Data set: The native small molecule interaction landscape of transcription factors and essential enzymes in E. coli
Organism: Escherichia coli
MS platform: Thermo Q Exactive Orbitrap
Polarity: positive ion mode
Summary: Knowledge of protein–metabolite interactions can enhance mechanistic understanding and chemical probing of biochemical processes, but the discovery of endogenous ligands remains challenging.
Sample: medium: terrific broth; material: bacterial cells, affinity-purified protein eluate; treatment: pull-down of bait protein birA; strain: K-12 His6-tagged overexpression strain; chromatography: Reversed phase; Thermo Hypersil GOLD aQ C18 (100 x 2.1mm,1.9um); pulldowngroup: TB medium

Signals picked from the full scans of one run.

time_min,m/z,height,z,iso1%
0.39,203.242,7.1e4,-,-
0.46,265.359,9.5e4,-,-
0.48,118.088,1.3e5,-,-
0.76,265.358,8.0e4,-,-
0.82,297.212,9.7e4,-,-
0.84,265.129,1.0e5,-,-
0.90,118.155,2.5e5,-,-
0.92,239.224,5.7e8,1,13
0.92,219.242,1.5e7,1,14
0.92,279.263,1.4e7,1,16
0.92,301.224,1.3e7,1,15
0.92,255.219,4.9e6,1,10
0.92,317.219,4.6e6,1,14
0.92,240.221,3.8e6,-,-
0.92,449.189,2.0e6,1,25
0.92,242.218,1.4e6,1,20
0.92,200.104,1.2e6,-,-
0.92,465.184,7.5e5,-,-
0.92,348.069,4.7e5,-,-
0.92,293.243,2.9e5,-,-
0.92,1336.339,2.9e5,-,-
0.92,118.090,1.8e5,-,-
0.92,267.246,1.6e5,-,-
0.92,850.074,1.5e5,-,-
0.92,241.121,1.4e5,-,-
0.92,180.101,1.3e5,-,-
0.94,675.266,5.5e5,-,-
0.94,118.089,5.2e5,-,-
0.94,319.258,4.3e5,-,-
0.94,258.217,2.6e5,-,-
0.94,691.261,2.4e5,-,-
0.94,178.143,2.4e5,-,-
0.94,468.331,1.6e5,-,-
0.94,280.260,1.6e5,-,-
0.96,257.219,5.4e6,-,-
0.96,277.201,2.1e6,-,-
0.96,384.192,8.9e5,-,-
0.96,279.198,6.0e5,-,-
0.96,238.081,4.9e5,-,-
0.96,297.183,4.3e5,-,-
0.96,346.215,3.9e5,-,-
0.96,467.209,2.7e5,-,-
0.96,353.207,2.6e5,-,-
0.98,142.948,2.4e6,-,-
0.98,267.076,2.1e6,-,-
0.98,260.063,1.6e6,-,-
0.98,289.058,1.3e6,-,-
0.98,319.135,1.1e6,-,-
0.98,282.044,9.2e5,-,-
0.98,304.026,8.9e5,-,-
0.98,222.086,8.9e5,-,-
0.98,297.211,7.9e5,-,-
0.98,247.114,6.3e5,-,-
0.98,263.109,5.7e5,-,-
0.98,279.080,5.4e5,-,-
0.98,393.172,5.1e5,-,-
0.98,160.086,5.1e5,-,-
0.98,375.161,5.0e5,-,-
0.98,141.102,3.6e5,-,-
0.98,233.099,2.4e5,-,-
1.00,118.123,3.7e8,1,7
1.00,235.237,2.6e8,1,13
1.00,140.104,1.7e7,1,6
1.00,164.929,6.1e6,-,-
1.00,180.096,5.2e6,1,7
1.00,186.911,4.3e6,-,-
1.00,226.904,3.8e6,-,-
1.00,236.235,2.0e6,-,-
1.00,119.120,1.5e6,1,8
1.00,292.875,1.2e6,-,-
1.00,245.099,1.2e6,1,13
1.00,204.922,6.5e5,-,-
1.00,205.103,5.9e5,-,-
1.00,203.088,5.3e5,-,-
1.00,189.073,3.7e5,-,-
1.00,291.140,3.3e5,-,-
1.00,289.125,3.3e5,-,-
1.00,341.118,3.2e5,-,-
1.00,294.872,3.1e5,-,-
1.00,403.176,3.0e5,-,-
1.00,277.125,2.5e5,-,-
1.00,211.055,2.4e5,-,-
1.00,333.151,2.2e5,-,-
1.00,577.955,2.1e5,-,-
1.00,599.936,2.0e5,-,-
1.00,397.144,2.0e5,-,-
1.00,248.911,1.9e5,-,-
1.00,313.124,1.5e5,-,-
1.02,286.060,6.0e6,1,7
1.02,246.068,2.9e6,1,9
1.02,266.896,2.3e6,-,-
1.02,332.868,1.7e6,-,-
1.02,398.839,1.0e6,-,-
1.02,326.053,9.4e5,-,-
1.02,414.032,9.4e5,-,-
1.02,498.014,8.8e5,-,-
1.02,217.104,7.5e5,-,-
1.02,519.997,7.3e5,-,-
1.02,311.067,7.2e5,-,-
1.02,301.125,6.1e5,-,-
1.02,482.822,5.9e5,-,-
1.02,460.840,5.6e5,-,-
1.02,200.125,5.3e5,-,-
1.02,376.857,4.6e5,-,-
1.02,171.062,4.4e5,-,-
1.02,438.858,3.6e5,-,-
1.02,522.840,3.4e5,-,-
1.02,354.048,3.3e5,-,-
1.02,270.893,3.2e5,-,-
1.02,522.814,3.1e5,-,-
1.02,504.803,3.0e5,-,-
1.02,588.786,2.9e5,-,-
1.02,438.832,2.9e5,-,-
1.02,610.767,2.8e5,-,-
1.02,215.088,2.6e5,-,-
1.02,242.283,2.5e5,-,-
1.02,330.050,2.3e5,-,-
1.02,314.055,2.3e5,-,-
1.02,690.804,2.1e5,-,-
1.02,225.070,1.7e5,-,-
1.02,334.865,1.5e5,-,-
1.02,229.104,1.2e5,-,-
1.04,497.989,2.0e6,1,12
1.04,432.017,1.8e6,-,-
1.04,352.032,1.7e6,1,10
1.04,370.043,1.4e6,1,10
1.04,457.996,9.6e5,-,-
1.04,476.007,9.3e5,-,-
1.04,173.078,9.1e5,-,-
1.04,625.961,5.2e5,-,-
1.04,665.979,4.2e5,-,-
1.04,603.979,3.7e5,-,-
1.04,749.961,3.6e5,-,-
1.04,643.997,3.6e5,-,-
1.04,393.208,3.5e5,-,-
1.04,793.925,3.1e5,-,-
1.04,195.060,3.0e5,-,-
1.04,650.786,3.0e5,-,-
1.04,544.822,2.9e5,-,-
1.04,437.235,2.9e5,-,-
1.04,233.944,2.7e5,-,-
1.04,628.804,2.7e5,-,-
1.04,335.166,2.5e5,-,-
1.04,525.983,2.5e5,-,-
1.04,420.019,2.4e5,-,-
1.04,493.166,2.3e5,-,-
1.04,193.044,2.2e5,-,-
1.04,457.023,2.1e5,-,-
1.04,347.166,2.1e5,-,-
1.04,727.979,1.9e5,-,-
1.04,515.148,1.8e5,-,-
1.04,566.804,1.8e5,-,-
1.04,631.947,1.4e5,-,-
1.04,345.151,1.3e5,-,-
1.04,292.180,1.3e5,-,-
1.04,668.822,1.2e5,-,-
1.06,392.024,2.3e6,1,10
1.06,436.014,2.1e6,1,12
1.06,563.960,1.9e6,-,-
1.06,603.953,1.1e6,1,18
1.06,541.978,1.0e6,1,17
1.06,669.924,7.4e5,-,-
1.06,581.997,5.9e5,-,-
1.06,261.130,5.5e5,-,-
1.06,687.961,5.2e5,-,-
1.06,405.880,4.3e5,-,-
1.06,193.952,3.6e5,-,-
1.06,305.156,3.6e5,-,-
1.06,303.140,3.5e5,-,-
1.06,259.114,3.4e5,-,-
1.06,250.948,3.4e5,-,-
1.06,771.943,3.3e5,-,-
1.06,332.915,3.3e5,-,-
1.06,349.182,3.0e5,-,-
1.06,299.916,3.0e5,-,-
1.06,307.114,3.0e5,-,-
1.06,329.096,2.7e5,-,-
1.06,815.906,2.5e5,-,-
1.06,917.924,2.4e5,-,-
1.06,128.914,2.4e5,-,-
1.06,647.942,2.3e5,-,-
1.06,460.012,2.3e5,-,-
1.06,1391.284,1.9e5,-,-
1.06,939.905,1.9e5,-,-
1.06,227.088,1.9e5,-,-
1.06,1085.887,1.8e5,-,-
1.06,694.749,1.8e5,-,-
1.06,438.879,1.7e5,-,-
1.06,266.943,1.6e5,-,-
1.06,379.901,1.5e5,-,-
1.06,778.731,1.1e5,-,-
1.06,421.203,1.1e5,-,-
1.08,976.664,6.9e5,1,15
1.08,339.908,6.7e5,-,-
1.08,870.698,6.2e5,-,-
1.08,554.825,5.8e5,-,-
1.08,833.942,3.3e5,-,-
1.08,1370.645,3.0e5,-,-
1.08,492.850,2.8e5,-,-
1.08,511.844,2.7e5,-,-
1.08,1294.553,2.7e5,-,-
1.08,1060.647,2.6e5,-,-
1.08,848.720,2.5e5,-,-
1.08,372.907,2.3e5,-,-
1.08,822.740,2.3e5,-,-
1.08,1169.869,2.2e5,-,-
1.08,1162.665,1.9e5,-,-
1.08,382.889,1.7e5,-,-
1.08,837.888,1.4e5,-,-
1.08,868.797,1.4e5,-,-
1.08,1191.851,1.1e5,-,-
1.10,128.953,2.0e8,1,1
1.10,234.917,8.0e7,1,2
1.10,274.909,7.8e7,1,3
1.10,340.881,3.9e7,1,4
1.10,168.946,3.5e7,1,1
1.10,380.874,2.6e7,1,4
1.10,446.845,1.8e7,1,5
1.10,318.899,1.6e7,1,4
1.10,402.881,1.2e7,1,5
1.10,424.863,1.1e7,1,6
1.10,486.838,1.0e7,1,6
1.10,552.809,9.3e6,1,6
1.10,486.864,6.9e6,1,6
1.10,296.917,6.8e6,1,4
1.10,570.846,5.9e6,1,7
1.10,314.902,5.9e6,1,2
1.10,508.846,5.3e6,1,7
1.10,464.882,5.0e6,1,5
1.10,526.882,4.8e6,1,8
1.10,252.927,4.7e6,-,-
1.10,124.109,4.7e6,1,7
1.10,530.827,4.5e6,1,7
1.10,592.828,4.4e6,1,9
1.10,380.899,4.0e6,1,5
1.10,632.846,4.0e6,1,9
1.10,636.791,3.9e6,1,9
1.10,654.828,3.8e6,1,8
1.10,614.809,3.6e6,1,12
1.10,676.810,3.3e6,1,10
1.10,716.828,3.1e6,-,-
1.10,302.904,2.8e6,-,-
1.10,354.894,2.5e6,-,-
1.10,358.892,2.5e6,-,-
1.10,720.773,2.2e6,1,10
1.10,782.774,2.0e6,1,12
1.10,738.810,2.0e6,1,9
1.10,800.810,1.9e6,1,14
1.10,408.868,1.9e6,-,-
1.10,804.757,1.8e6,1,9
1.10,694.846,1.7e6,1,10
1.10,610.864,1.7e6,1,7
1.10,1052.757,1.7e6,1,16
1.10,764.736,1.6e6,1,10
1.10,884.792,1.6e6,1,13
1.10,968.774,1.6e6,1,12
1.10,342.897,1.6e6,-,-
1.10,1136.739,1.6e6,1,19
1.10,212.935,1.5e6,-,-
1.10,990.756,1.2e6,1,17
1.10,358.917,1.2e6,-,-
1.10,1158.720,1.1e6,1,13
1.10,448.862,1.1e6,-,-
1.10,236.933,1.1e6,-,-
1.10,1074.739,1.1e6,1,24
1.10,928.756,1.0e6,-,-
1.10,1220.721,9.8e5,1,20
1.10,1242.703,9.0e5,1,22
1.10,514.833,8.8e5,-,-
1.10,932.701,8.2e5,-,-
1.10,1180.703,7.8e5,1,19
1.10,1096.721,7.7e5,-,-
1.10,1012.738,7.2e5,-,-
1.10,950.737,7.2e5,-,-
1.10,442.900,7.1e5,-,-
1.10,1030.775,7.0e5,-,-
1.10,866.724,6.5e5,-,-
1.10,1304.704,6.4e5,-,-
1.10,316.920,6.2e5,-,-
1.10,910.721,6.2e5,-,-
1.10,526.830,6.1e5,-,-
1.10,844.774,5.6e5,-,-
1.10,1034.720,5.4e5,-,-
1.10,1326.685,5.1e5,1,25
1.10,1140.684,5.0e5,-,-
1.10,386.887,4.9e5,-,-
1.10,620.797,4.8e5,-,-
1.10,1100.665,4.3e5,-,-
1.10,1114.756,4.2e5,-,-
1.10,422.884,4.2e5,-,-
1.10,1118.701,4.1e5,-,-
1.10,356.912,4.1e5,-,-
1.10,1082.627,4.1e5,-,-
1.10,445.872,4.0e5,-,-
1.10,1348.666,3.9e5,-,-
1.10,862.810,3.9e5,-,-
1.10,1188.591,3.8e5,-,-
1.10,1144.629,3.7e5,-,-
1.10,470.869,3.2e5,-,-
1.10,1286.666,3.2e5,-,-
1.10,1224.666,3.1e5,-,-
1.10,1410.664,3.1e5,-,-
1.10,1202.684,3.0e5,-,-
1.10,682.797,3.0e5,-,-
1.10,1038.666,3.0e5,-,-
1.10,118.087,3.0e5,-,-
1.10,1432.647,2.7e5,-,-
1.10,1184.647,2.7e5,-,-
1.10,616.851,2.7e5,-,-
1.10,576.833,2.7e5,-,-
1.10,528.849,2.6e5,-,-
1.10,554.850,2.5e5,-,-
1.10,1001.906,2.5e5,-,-
1.10,638.833,2.3e5,-,-
1.10,660.815,2.2e5,-,-
1.10,448.887,2.2e5,-,-
1.10,235.332,2.1e5,-,-
1.10,235.140,2.1e5,-,-
1.10,866.761,2.0e5,-,-
1.10,199.216,2.0e5,-,-
1.10,1246.646,2.0e5,-,-
1.10,744.796,1.9e5,-,-
1.10,544.796,1.7e5,-,-
1.10,1334.553,1.6e5,-,-
1.10,1312.594,1.6e5,-,-
1.10,1330.628,1.6e5,-,-
1.10,774.786,1.6e5,-,-
1.10,634.812,1.6e5,-,-
1.10,1250.591,1.6e5,-,-
1.10,1107.871,1.5e5,-,-
1.10,700.833,1.4e5,-,-
1.10,290.883,1.4e5,-,-
1.10,568.840,1.4e5,-,-
1.10,859.870,1.3e5,-,-
1.10,196.940,1.3e5,-,-
1.10,899.889,1.2e5,-,-
1.10,148.111,1.2e5,-,-
1.10,319.190,1.2e5,-,-
1.10,844.723,1.1e5,-,-
1.10,606.020,9.5e4,-,-
1.12,208.938,7.2e6,1,2
1.12,548.864,4.2e6,1,8
1.12,592.801,3.7e6,1,6
1.12,658.773,3.6e6,1,9
1.12,698.792,3.2e6,1,8
1.12,420.866,2.9e6,1,4
1.12,136.112,2.0e6,1,11
1.12,906.774,1.9e6,1,12
1.12,150.127,1.6e6,1,13
1.12,954.683,1.5e6,1,13
1.12,822.792,1.5e6,1,14
1.12,698.765,1.2e6,-,-
1.12,826.737,1.2e6,1,11
1.12,760.792,1.1e6,1,13
1.12,778.828,1.0e6,1,16
1.12,742.755,1.0e6,-,-
1.12,398.884,6.4e5,-,-
1.12,1264.685,6.0e5,-,-
1.12,1056.702,5.3e5,-,-
1.12,946.793,5.2e5,-,-
1.12,1016.656,5.0e5,-,-
1.12,1122.618,4.9e5,-,-
1.12,248.930,4.4e5,-,-
1.12,709.943,3.7e5,-,-
1.12,1388.684,3.7e5,-,-
1.12,1228.588,3.7e5,-,-
1.12,972.718,3.4e5,-,-
1.12,1078.684,3.3e5,-,-
1.12,855.924,2.8e5,-,-
1.12,731.924,2.8e5,-,-
1.12,888.710,2.5e5,-,-
1.12,462.876,2.4e5,-,-
1.12,1206.628,2.2e5,-,-
1.12,1400.519,2.1e5,-,-
1.12,144.138,1.8e5,-,-
1.12,994.701,1.7e5,-,-
1.12,889.745,1.7e5,-,-
1.12,1454.627,1.7e5,-,-
1.12,1308.646,1.7e5,-,-
1.12,775.888,1.6e5,-,-
1.12,722.813,1.4e5,-,-
1.12,877.905,1.3e5,-,-
1.12,709.916,1.2e5,-,-
1.12,170.177,1.1e5,-,-
1.12,477.010,1.1e5,-,-
1.14,186.109,3.2e6,1,8
1.14,753.907,2.6e5,-,-
1.14,1494.645,1.8e5,-,-
1.14,598.815,1.8e5,-,-
1.14,250.891,1.7e5,-,-
1.14,433.020,1.7e5,-,-
1.14,354.876,1.4e5,-,-
1.14,142.966,1.4e5,-,-
1.14,784.814,1.3e5,-,-
1.14,1253.850,1.2e5,-,-
1.14,400.902,1.2e5,-,-
1.16,717.831,2.6e5,1,71
1.16,532.869,2.3e5,-,-
1.16,164.143,2.0e5,-,-
1.16,1023.887,1.9e5,-,-
